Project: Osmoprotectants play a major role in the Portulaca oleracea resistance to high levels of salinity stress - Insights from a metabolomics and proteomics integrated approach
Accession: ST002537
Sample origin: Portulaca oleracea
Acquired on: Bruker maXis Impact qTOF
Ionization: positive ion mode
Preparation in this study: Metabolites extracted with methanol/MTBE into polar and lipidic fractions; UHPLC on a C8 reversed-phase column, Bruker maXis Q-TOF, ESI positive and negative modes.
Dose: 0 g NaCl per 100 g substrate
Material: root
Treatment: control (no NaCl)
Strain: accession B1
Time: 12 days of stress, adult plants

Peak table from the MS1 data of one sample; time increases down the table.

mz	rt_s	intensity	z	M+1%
325.1	102	2.0e3	-	-
225.1	105	1.7e3	-	-
119.1	105	1.7e3	-	-
159.0	107	1.4e3	-	-
119.1	118	1.6e3	-	-
203.0	122	1.3e3	-	-
159.0	129	1.1e3	-	-
142.0	130	1.9e3	-	-
119.1	136	1.4e3	-	-
119.1	140	1.5e3	-	-
203.0	142	1.3e3	-	-
203.0	148	1.5e3	-	-
231.0	154	1.7e3	-	-
119.1	157	1.4e3	-	-
137.1	157	2.0e3	-	-
203.0	164	1.3e3	-	-
243.0	165	1.7e3	-	-
203.0	175	1.5e3	-	-
159.0	176	1.6e3	-	-
334.1	179	1.3e3	-	-
119.1	184	1.7e3	-	-
203.0	189	1.8e3	-	-
119.1	189	1.4e3	-	-
159.0	195	1.4e3	-	-
142.0	195	1.7e3	-	-
119.1	195	1.4e3	-	-
149.0	201	1.8e3	-	-
119.1	205	1.3e3	-	-
142.0	206	1.8e3	-	-
203.0	210	1.5e3	-	-
168.1	213	1.4e3	-	-
168.1	219	1.6e3	-	-
119.1	220	1.4e3	-	-
142.0	222	1.8e3	-	-
119.1	223	1.8e3	-	-
119.1	233	1.5e3	-	-
159.0	237	1.3e3	-	-
119.1	237	1.6e3	-	-
203.0	239	1.3e3	-	-
225.1	244	1.6e3	-	-
203.0	258	1.2e3	-	-
142.0	258	1.6e3	-	-
152.1	260	2.0e3	-	-
119.1	263	1.8e3	-	-
149.0	271	2.1e3	-	-
119.1	275	1.8e3	-	-
142.0	276	1.5e3	-	-
285.3	276	1.1e3	-	-
142.0	281	1.5e3	-	-
142.0	287	1.2e3	-	-
102.1	292	2.1e3	-	-
119.1	292	1.7e3	-	-
344.1	293	1.8e3	-	-
119.1	297	1.7e3	-	-
119.1	304	1.4e3	-	-
102.1	304	1.3e3	-	-
203.0	305	1.2e3	-	-
166.1	309	2.3e3	-	-
152.1	313	1.6e3	-	-
195.1	316	1.7e3	-	-
105.0	319	1.3e3	-	-
195.1	321	1.5e3	-	-
102.1	323	1.4e3	-	-
119.1	324	1.7e3	-	-
203.0	325	1.3e3	-	-
178.1	326	1.6e3	-	-
149.0	334	2.0e3	-	-
119.1	335	1.6e3	-	-
225.1	340	1.7e3	-	-
119.1	341	1.3e3	-	-
225.1	344	1.5e3	-	-
252.2	345	1.8e3	-	-
149.0	346	1.7e3	-	-
119.1	347	1.5e3	-	-
102.1	349	2.3e3	-	-
119.1	355	1.7e3	-	-
222.1	356	1.9e3	-	-
120.1	356	1.9e3	-	-
149.0	356	1.6e3	-	-
225.1	358	1.5e3	-	-
202.0	365	1.7e3	-	-
218.0	366	1.7e3	-	-
149.0	366	1.3e3	-	-
208.1	367	2.0e3	-	-
225.1	369	1.6e3	-	-
326.2	372	1.7e3	-	-
225.1	374	1.6e3	-	-
87.0	375	1.5e3	-	-
119.1	378	1.4e3	-	-
149.0	387	1.6e3	-	-
340.1	388	1.4e3	-	-
687.2	388	1.4e3	-	-
119.1	389	1.4e3	-	-
1002.3	392	2.1e3	-	-
145.0	392	1.8e3	-	-
221.1	392	1.8e3	-	-
179.1	393	1.4e3	-	-
371.0	393	1.6e3	-	-
225.1	394	1.8e3	-	-
119.1	394	1.7e3	-	-
87.0	394	1.4e3	-	-
105.0	396	1.4e3	-	-
149.0	398	2.2e3	-	-
194.1	402	2.3e3	-	-
119.1	402	1.6e3	-	-
105.0	402	1.4e3	-	-
225.1	405	1.5e3	-	-
105.0	407	1.1e3	-	-
375.1	408	1.5e3	-	-
474.2	408	1.8e3	-	-
433.1	408	1.4e3	-	-
119.1	410	1.3e3	-	-
87.0	412	1.7e3	-	-
165.1	412	1.5e3	-	-
119.1	417	1.4e3	-	-
119.1	424	1.4e3	-	-
324.1	425	1.6e3	-	-
318.1	425	2.1e3	-	-
225.1	426	1.7e3	-	-
105.0	428	1.3e3	-	-
600.2	429	1.8e3	-	-
105.0	431	1.4e3	-	-
195.1	432	2.1e3	-	-
87.0	438	1.8e3	-	-
222.1	440	1.2e3	-	-
225.1	444	1.6e3	-	-
119.1	444	1.5e3	-	-
270.1	445	1.5e3	-	-
431.1	446	1.7e3	-	-
130.2	447	1.4e3	-	-
344.2	447	1.1e3	-	-
431.1	450	1.6e3	-	-
119.1	450	1.5e3	-	-
213.1	451	2.1e3	-	-
119.1	453	1.5e3	-	-
119.1	459	1.5e3	-	-
371.2	461	1.9e3	-	-
225.1	463	1.4e3	-	-
119.1	470	1.9e3	-	-
225.1	472	1.3e3	-	-
105.0	474	1.4e3	-	-
432.3	475	1.4e3	-	-
142.0	476	1.2e3	-	-
225.1	481	1.5e3	-	-
119.1	483	1.8e3	-	-
225.1	487	1.3e3	-	-
96.5	490	1.2e3	-	-
119.1	492	1.8e3	-	-
96.0	494	1.6e3	-	-
194.1	495	2.1e3	-	-
96.5	498	1.4e3	-	-
119.1	499	1.5e3	-	-
142.0	501	1.4e3	-	-
391.1	501	2.1e3	-	-
251.1	502	2.1e3	-	-
225.1	503	1.6e3	-	-
98.5	504	1.1e3	-	-
119.1	510	2.0e3	-	-
225.1	512	1.6e3	-	-
238.0	513	1.5e3	-	-
96.0	518	1.7e3	-	-
252.1	519	1.8e3	-	-
96.5	521	1.4e3	-	-
105.0	521	1.3e3	-	-
119.1	525	1.4e3	-	-
105.0	526	1.3e3	-	-
249.1	527	1.7e3	-	-
600.3	528	1.7e3	-	-
225.1	528	1.4e3	-	-
119.1	529	1.6e3	-	-
203.0	531	1.3e3	-	-
142.0	532	1.6e3	-	-
563.2	532	1.4e3	-	-
225.1	534	1.7e3	-	-
105.0	534	1.2e3	-	-
545.2	535	1.8e3	-	-
119.1	542	1.6e3	-	-
105.0	547	1.4e3	-	-
96.0	548	2.0e3	-	-
142.0	551	1.4e3	-	-
119.1	552	1.4e3	-	-
96.0	552	1.4e3	-	-
225.1	559	2.0e3	-	-
97.0	559	1.8e3	-	-
96.5	561	1.4e3	-	-
142.0	562	1.4e3	-	-
119.1	566	1.3e3	-	-
225.1	567	1.4e3	-	-
142.0	569	1.6e3	-	-
225.1	570	1.3e3	-	-
142.0	571	1.7e3	-	-
163.0	572	1.4e3	-	-
119.1	575	1.4e3	-	-
203.0	578	1.2e3	-	-
142.0	579	1.8e3	-	-
225.1	580	1.5e3	-	-
186.0	581	1.4e3	-	-
96.5	582	1.4e3	-	-
203.0	585	1.8e3	-	-
186.0	585	1.2e3	-	-
